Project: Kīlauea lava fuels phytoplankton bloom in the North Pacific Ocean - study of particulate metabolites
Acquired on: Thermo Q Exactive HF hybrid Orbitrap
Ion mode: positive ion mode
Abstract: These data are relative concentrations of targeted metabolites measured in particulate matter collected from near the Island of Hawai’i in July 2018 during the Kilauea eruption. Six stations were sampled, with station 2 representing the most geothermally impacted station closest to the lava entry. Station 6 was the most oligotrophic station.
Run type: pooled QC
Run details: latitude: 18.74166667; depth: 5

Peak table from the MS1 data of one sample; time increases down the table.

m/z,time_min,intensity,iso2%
188.5634,7.30,2.1e5,-
222.5740,7.30,6.4e4,-
172.0378,7.30,5.5e4,-
189.9798,7.30,3.5e4,-
95.0496,7.31,3.3e5,-
112.5193,7.31,3.9e4,-
111.0206,7.33,8.9e5,-
176.5538,7.33,3.5e4,-
111.5380,7.33,5.9e4,-
141.9836,7.35,1.1e5,-
94.5461,7.35,1.2e5,-
342.2641,7.36,1.0e5,-
171.1014,7.36,3.7e4,-
102.0423,7.36,5.7e4,-
112.5196,7.36,5.1e4,-
174.9990,7.36,4.3e4,-
95.0496,7.37,3.1e5,-
191.1067,7.37,3.5e4,-
112.5196,7.38,4.0e4,-
98.0140,7.38,3.9e4,-
90.0088,7.38,3.7e4,-
141.9835,7.39,9.4e4,-
102.0263,7.39,5.8e4,-
104.1074,7.39,3.8e4,-
141.9836,7.41,1.0e5,-
149.0234,7.41,3.2e5,-
216.1958,7.41,7.6e4,-
199.5656,7.41,5.3e4,-
138.0550,7.43,3.4e4,-
228.2323,7.43,3.4e4,-
295.1505,7.44,7.1e4,-
99.0141,7.44,6.5e4,-
188.5634,7.45,1.9e5,-
102.0425,7.45,5.2e4,-
103.0344,7.45,4.1e4,-
152.0386,7.45,3.9e4,-
195.1017,7.45,3.4e4,-
141.9835,7.47,1.1e5,-
112.0375,7.47,3.8e4,-
90.0089,7.48,3.7e4,-
150.1278,7.48,3.4e4,-
99.0141,7.49,6.0e4,-
149.0234,7.50,3.5e5,-
260.1133,7.51,9.5e4,-
119.0857,7.51,3.6e4,-
220.0789,7.51,8.2e4,-
112.5198,7.51,3.8e4,-
222.5748,7.52,6.4e4,-
153.9983,7.52,3.5e4,-
378.2310,7.53,2.2e5,-
141.9836,7.53,1.1e5,-
90.0088,7.53,4.5e4,-
416.1779,7.53,3.7e4,-
360.2203,7.53,1.8e5,-
107.0495,7.53,3.4e4,-
171.1015,7.53,3.3e4,-
95.0496,7.54,2.5e5,-
286.1568,7.55,7.8e4,-
188.5634,7.55,1.6e5,-
169.0087,7.57,7.1e4,-
330.1799,7.57,3.6e4,-
112.5195,7.57,3.4e4,-
175.0028,7.57,3.6e4,-
97.9692,7.58,3.4e4,-
99.0141,7.59,6.3e4,-
98.0140,7.59,4.1e4,-
119.0857,7.59,3.4e4,-
103.0344,7.59,3.8e4,-
329.1736,7.60,4.1e4,-
112.5196,7.60,4.0e4,-
319.9368,7.60,3.5e4,-
125.0454,7.60,3.5e4,-
484.2697,7.61,1.8e5,-
123.0459,7.61,1.8e5,-
141.9836,7.61,1.2e5,-
95.0496,7.62,2.7e5,-
217.9790,7.62,4.2e4,-
169.0087,7.62,6.4e4,-
173.9597,7.62,5.2e4,-
146.5186,7.62,3.8e4,-
112.5195,7.63,4.0e4,-
304.6904,7.63,3.9e4,-
111.0234,7.64,5.2e4,-
90.0088,7.65,4.6e4,-
157.0860,7.65,4.5e4,-
522.9902,7.65,4.4e4,-
222.5738,7.65,6.6e4,-
169.0088,7.66,7.4e4,-
222.5753,7.66,5.4e4,-
432.2783,7.67,6.1e4,-
214.1802,7.67,4.5e4,-
171.1015,7.67,3.7e4,-
202.2166,7.67,7.2e4,-
216.9831,7.68,3.4e4,-
149.0234,7.70,3.3e5,-
99.0141,7.70,7.0e4,-
197.1537,7.70,3.4e4,-
95.0496,7.70,2.5e5,-
141.9836,7.70,1.1e5,-
170.9806,7.71,3.6e4,-
